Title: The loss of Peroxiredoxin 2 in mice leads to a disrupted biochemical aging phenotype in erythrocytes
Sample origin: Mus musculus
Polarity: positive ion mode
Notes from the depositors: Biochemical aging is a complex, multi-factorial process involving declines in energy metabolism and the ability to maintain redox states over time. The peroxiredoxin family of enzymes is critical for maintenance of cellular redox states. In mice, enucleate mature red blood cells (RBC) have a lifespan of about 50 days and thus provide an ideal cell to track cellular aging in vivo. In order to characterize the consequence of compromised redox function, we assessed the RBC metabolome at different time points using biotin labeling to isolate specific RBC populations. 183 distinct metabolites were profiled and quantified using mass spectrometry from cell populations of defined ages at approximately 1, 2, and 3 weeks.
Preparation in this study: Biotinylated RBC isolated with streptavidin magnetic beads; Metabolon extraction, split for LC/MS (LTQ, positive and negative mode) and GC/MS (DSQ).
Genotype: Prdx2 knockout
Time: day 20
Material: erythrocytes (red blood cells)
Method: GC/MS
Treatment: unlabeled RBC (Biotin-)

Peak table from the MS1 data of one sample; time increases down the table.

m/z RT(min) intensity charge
189.2 5.32 7.9e4 -
188.2 5.32 2.7e5 -
71.9 5.32 1.8e5 -
59.1 5.32 1.7e5 1
79.1 5.32 1.5e5 1
133.0 5.32 1.5e5 -
114.2 5.32 1.3e5 -
51.2 5.32 1.3e5 -
66.1 5.32 1.2e5 -
86.2 5.32 1.0e5 -
100.1 5.32 8.8e4 -
58.1 5.32 8.5e4 -
106.0 5.32 8.5e4 -
132.1 5.32 8.3e4 -
89.0 5.32 8.1e4 -
120.0 5.32 7.9e4 -
55.0 5.32 7.2e4 -
90.1 5.32 2.9e5 -
146.0 5.32 1.4e5 -
89.2 5.32 1.3e5 -
115.0 5.32 1.2e5 -
57.1 5.32 1.1e5 -
119.2 5.32 1.1e5 -
104.0 5.32 1.0e5 -
103.1 5.32 9.6e4 -
50.4 5.32 9.0e4 -
63.1 5.32 8.7e4 -
56.2 5.32 8.5e4 -
117.0 5.32 7.6e4 -
69.0 5.33 1.9e5 -
206.3 5.33 9.9e4 -
96.1 5.34 7.6e4 -
130.2 5.36 7.3e4 -
205.3 5.37 6.8e4 -
188.1 5.37 2.1e5 -
144.3 5.37 1.7e5 -
145.3 5.37 7.3e4 -
55.1 5.37 7.0e4 -
76.1 5.38 1.3e5 -
202.2 5.38 1.2e5 -
242.2 5.39 1.0e5 -
163.3 5.39 9.2e4 -
211.1 5.39 7.9e4 1
195.0 5.39 7.1e4 -
241.0 5.40 3.1e5 -
131.4 5.41 8.3e4 -
145.8 5.42 1.7e5 -
220.2 5.42 1.2e5 -
191.3 5.42 1.0e5 -
72.1 5.42 3.1e5 -
151.2 5.42 2.5e5 -
261.2 5.42 2.3e5 1
232.1 5.42 1.7e5 -
245.1 5.42 1.6e5 -
149.1 5.42 1.3e5 -
252.2 5.42 1.3e5 -
295.3 5.42 1.2e5 -
131.0 5.42 1.2e5 -
189.1 5.42 1.2e5 -
276.2 5.42 1.2e5 1
193.1 5.42 1.0e5 -
219.7 5.42 6.8e4 -
172.1 5.42 6.6e4 -
173.2 5.42 6.4e4 -
189.8 5.42 6.4e4 -
148.1 5.42 2.9e5 -
130.1 5.42 2.4e5 -
171.1 5.42 2.4e5 -
205.1 5.42 2.4e5 -
146.2 5.42 2.2e5 -
133.1 5.42 2.1e5 -
206.1 5.42 1.7e5 -
191.1 5.42 1.4e5 -
59.1 5.42 1.1e5 -
100.0 5.42 9.5e4 -
116.1 5.42 9.2e4 -
219.0 5.42 8.5e4 -
208.9 5.42 8.0e4 -
159.2 5.42 7.7e4 -
102.1 5.42 7.7e4 -
132.1 5.42 7.6e4 -
117.1 5.42 7.6e4 -
144.2 5.42 6.7e4 -
129.6 5.43 6.4e4 -
98.7 5.44 1.3e5 -
96.0 5.44 8.4e4 -
69.0 5.45 1.7e5 -
186.4 5.45 1.2e5 -
98.1 5.45 2.4e5 -
125.2 5.45 1.6e5 -
96.2 5.45 8.8e4 -
54.2 5.45 7.9e4 -
68.0 5.45 7.5e4 -
66.0 5.45 6.5e4 -
55.2 5.46 1.3e5 -
112.0 5.46 1.2e5 -
57.2 5.46 1.1e5 -
82.2 5.46 9.5e4 -
97.1 5.46 7.8e4 -
86.2 5.46 2.0e5 -
83.3 5.46 9.0e4 -
192.5 5.46 8.7e4 -
85.1 5.46 7.5e4 -
58.2 5.48 1.4e5 -
211.1 5.48 1.7e5 1
193.2 5.49 6.6e4 -
209.2 5.49 1.3e5 -
206.2 5.49 8.8e4 -
120.1 5.49 1.0e5 -
66.1 5.50 7.2e4 -
101.2 5.52 8.4e4 -
144.4 5.53 9.6e4 -
117.1 5.53 9.5e4 -
218.2 5.53 1.8e5 -
80.3 5.53 8.4e4 -
69.2 5.53 7.7e4 -
177.7 5.53 6.7e4 -
59.1 5.54 1.3e5 -
392.3 5.55 1.6e5 1
133.2 5.55 6.4e4 -
205.5 5.55 6.4e4 -
283.1 5.55 6.4e4 -
205.1 5.56 2.5e5 -
191.0 5.56 2.1e5 -
227.1 5.56 1.2e5 -
193.2 5.56 8.4e4 -
151.1 5.56 7.3e4 -
215.6 5.56 6.5e4 -
224.2 5.56 2.7e5 -
189.0 5.56 2.3e5 -
99.9 5.56 2.1e5 -
208.1 5.56 2.0e5 -
167.9 5.56 1.6e5 1
133.0 5.56 1.4e5 -
209.2 5.56 1.4e5 -
168.2 5.56 1.4e5 1
206.1 5.56 1.3e5 -
190.2 5.56 1.3e5 -
76.0 5.56 1.2e5 -
336.1 5.56 1.2e5 -
145.2 5.56 1.2e5 -
131.1 5.56 1.1e5 -
247.1 5.56 8.5e4 -
71.2 5.56 8.4e4 -
77.8 5.56 7.4e4 -
217.3 5.56 7.4e4 -
103.1 5.56 7.0e4 -
211.1 5.56 7.0e4 -
210.1 5.56 6.7e4 -
187.1 5.56 6.6e4 -
100.2 5.57 2.0e5 -
216.3 5.57 1.2e5 -
219.2 5.57 1.1e5 -
172.2 5.57 7.6e4 -
146.5 5.57 2.5e5 -
205.8 5.59 7.2e4 -
96.0 5.59 8.8e4 -
280.9 5.59 8.5e4 -
198.2 5.62 1.6e5 1
266.0 5.63 1.5e5 1
145.5 5.63 1.1e5 -
102.3 5.63 6.6e4 -
221.1 5.64 2.1e5 -
131.1 5.64 2.1e5 -
100.1 5.64 1.9e5 -
150.3 5.64 1.8e5 -
177.1 5.64 1.8e5 1
191.2 5.64 1.6e5 -
133.2 5.64 1.5e5 -
243.1 5.64 1.4e5 -
59.1 5.64 1.4e5 -
117.1 5.64 1.3e5 -
176.3 5.64 1.3e5 -
58.1 5.64 1.2e5 -
158.0 5.64 9.7e4 -
167.7 5.64 8.5e4 -
71.1 5.64 8.3e4 -
224.2 5.64 7.9e4 -
153.0 5.64 7.5e4 -
132.1 5.64 7.3e4 -
104.1 5.64 6.8e4 -
102.0 5.64 6.5e4 -
71.8 5.64 2.9e5 -
282.2 5.64 1.1e5 1
242.4 5.64 8.1e4 -
144.9 5.64 7.5e4 -
66.0 5.64 6.5e4 -
281.2 5.64 2.2e5 -
206.4 5.64 9.7e4 -
56.1 5.68 9.4e4 -
98.0 5.69 6.8e4 -
72.2 5.70 2.5e5 -
96.2 5.70 9.1e4 -
70.1 5.70 6.6e4 -
99.3 5.70 1.1e5 -
209.1 5.71 9.4e4 -
86.2 5.71 1.2e5 -
120.2 5.71 8.5e4 -
71.3 5.71 6.8e4 -
144.2 5.73 3.1e5 -
143.4 5.73 8.1e4 -
145.2 5.73 7.3e4 -
146.0 5.73 6.9e4 -
52.3 5.73 7.0e4 -
78.0 5.74 6.5e4 -
174.2 5.74 1.4e5 -
56.2 5.74 7.3e4 -
130.1 5.75 1.9e5 -
74.1 5.75 1.9e5 -
202.3 5.75 1.4e5 1
58.1 5.75 6.5e4 -
148.1 5.76 1.3e5 -
131.1 5.76 1.0e5 -
221.0 5.76 8.0e4 -
133.1 5.79 1.0e5 -
227.2 5.79 7.0e4 -
281.1 5.79 1.2e5 1
210.2 5.79 7.5e4 -
187.9 5.80 7.5e4 -
56.2 5.81 6.7e4 -
206.1 5.82 9.1e4 -
173.3 5.82 7.8e4 -
146.3 5.83 1.3e5 -
66.3 5.84 7.8e4 -
59.0 5.84 7.2e4 -
191.2 5.84 1.7e5 -
145.4 5.84 6.8e4 -
193.1 5.85 8.4e4 -
209.1 5.86 9.8e4 -
96.1 5.86 9.4e4 -
71.8 5.86 9.0e4 -
206.5 5.89 1.2e5 -
146.2 5.92 6.9e4 -
188.1 5.93 1.3e5 -
188.4 5.95 7.7e4 -
206.5 5.95 9.3e4 -
131.9 5.98 7.3e4 -
74.1 5.99 2.3e5 -
188.2 5.99 2.2e5 -
66.1 5.99 1.4e5 -
58.3 5.99 1.3e5 -
100.1 5.99 1.3e5 -
59.1 5.99 1.2e5 -
132.9 5.99 9.2e4 -
172.1 5.99 9.2e4 -
145.2 5.99 7.9e4 -
78.0 5.99 6.6e4 -
79.1 5.99 6.4e4 -
145.7 5.99 1.9e5 -
172.3 5.99 1.2e5 -
99.1 5.99 1.1e5 -
170.3 5.99 1.1e5 -
131.1 5.99 9.9e4 -
144.9 5.99 7.1e4 -
71.1 6.00 1.2e5 -
133.2 6.00 8.0e4 -
132.2 6.00 7.3e4 -
51.2 6.00 7.1e4 -
173.1 6.00 6.9e4 -
115.0 6.00 6.4e4 -
130.1 6.00 1.7e5 -
206.1 6.00 7.0e4 -
76.1 6.01 1.3e5 -
123.3 6.03 1.2e5 -
163.1 6.03 8.9e4 -
135.1 6.04 1.1e5 -
120.1 6.04 1.0e5 -
105.1 6.04 1.0e5 -
179.2 6.04 9.6e4 -
145.7 6.04 8.1e4 -
192.2 6.04 2.3e5 -
206.3 6.08 1.1e5 -
191.1 6.09 1.4e5 -
190.7 6.11 6.7e4 -
100.0 6.14 2.4e5 -
148.3 6.14 9.3e4 -
128.2 6.14 2.2e5 -
196.3 6.15 8.3e4 -
201.2 6.16 2.1e5 1
173.4 6.17 7.2e4 -
254.8 6.18 2.1e5 1
180.0 6.19 2.8e5 -
197.1 6.19 2.8e5 -
202.9 6.19 1.9e5 -
309.4 6.19 1.6e5 -
290.5 6.19 1.5e5 -
289.7 6.19 1.4e5 -
66.0 6.19 1.4e5 -
143.1 6.19 1.3e5 -
96.1 6.19 1.3e5 -
68.2 6.19 1.1e5 -
88.1 6.19 9.3e4 -
305.0 6.19 9.2e4 -
183.9 6.19 8.2e4 -
265.9 6.19 8.1e4 -
319.0 6.19 6.9e4 -
97.2 6.19 6.9e4 -
150.1 6.19 3.2e5 -
164.2 6.19 3.2e5 -
280.4 6.19 3.0e5 -
69.1 6.19 3.0e5 -
310.2 6.19 2.8e5 -
291.6 6.19 2.7e5 -
255.1 6.19 2.6e5 -
220.4 6.19 2.3e5 -
85.1 6.19 2.3e5 -
166.0 6.19 2.2e5 -
130.0 6.19 2.2e5 -
287.2 6.19 2.1e5 -
114.1 6.19 2.1e5 -
79.1 6.19 2.0e5 -
101.0 6.19 1.8e5 -
187.4 6.19 1.8e5 -
113.0 6.19 1.7e5 -
161.1 6.19 1.7e5 -
175.4 6.19 1.6e5 -
288.0 6.19 1.6e5 -
289.0 6.19 1.5e5 -
84.3 6.19 1.4e5 -
278.8 6.19 1.4e5 -
219.0 6.19 1.3e5 -
239.1 6.19 1.2e5 1
202.1 6.19 1.2e5 -
144.1 6.19 1.1e5 -
86.0 6.19 1.1e5 -
278.3 6.19 1.1e5 -
256.2 6.19 1.0e5 -
98.9 6.19 8.4e4 -
308.1 6.19 8.1e4 -
54.2 6.19 7.6e4 -
109.0 6.19 7.5e4 1
265.4 6.19 7.3e4 -
83.1 6.19 7.3e4 -
198.1 6.19 7.2e4 -
53.1 6.19 7.1e4 -
266.8 6.20 3.1e5 -
102.2 6.20 2.7e5 -
51.1 6.20 2.7e5 -
292.3 6.20 2.5e5 -
56.1 6.20 2.1e5 -
63.0 6.20 1.6e5 -
128.9 6.20 1.5e5 -
129.4 6.20 1.1e5 -
159.1 6.20 9.8e4 -
138.6 6.20 8.1e4 -
126.0 6.20 8.0e4 -
66.8 6.20 7.9e4 -
64.2 6.20 7.2e4 -
52.0 6.20 7.0e4 -
288.6 6.20 6.9e4 -
218.3 6.20 1.3e5 -
160.2 6.22 3.0e5 -
144.2 6.22 1.5e5 -
98.3 6.22 6.7e4 -
128.1 6.23 2.9e5 -
169.5 6.23 1.4e5 -
99.8 6.23 1.3e5 -
171.2 6.23 1.2e5 -
127.1 6.23 1.1e5 -
83.8 6.23 8.0e4 -
113.6 6.23 8.0e4 -
87.1 6.23 7.8e4 -
55.5 6.23 7.3e4 -
100.1 6.23 2.6e5 -
133.2 6.25 8.5e4 -
58.1 6.28 7.5e4 -
280.9 6.30 6.7e4 -
146.6 6.32 2.1e5 -
189.2 6.32 6.5e4 -
132.9 6.33 8.3e4 -
59.1 6.33 7.0e4 -
280.6 6.34 7.6e4 -
145.9 6.37 7.5e4 -
158.1 6.38 1.5e5 -
298.8 6.38 7.5e4 -
151.1 6.41 1.1e5 -
316.2 6.41 1.0e5 -
174.1 6.41 6.4e4 -
72.2 6.41 2.5e5 -
429.2 6.42 7.7e4 -
59.1 6.42 1.3e5 -
139.2 6.42 7.1e4 -
216.2 6.43 2.4e5 1
140.0 6.43 1.1e5 -
145.9 6.43 7.9e4 -
58.1 6.43 7.5e4 -
140.6 6.43 1.8e5 -
283.1 6.43 7.0e4 -
133.1 6.44 8.2e4 -
205.2 6.44 7.1e4 -
66.1 6.44 7.0e4 -
96.2 6.45 8.4e4 -
224.3 6.45 8.0e4 -
56.1 6.45 1.9e5 -
429.1 6.45 1.1e5 1
340.8 6.46 2.5e5 1
112.2 6.46 2.2e5 -
98.2 6.46 1.1e5 -
192.1 6.46 1.0e5 -
325.0 6.46 6.7e4 -
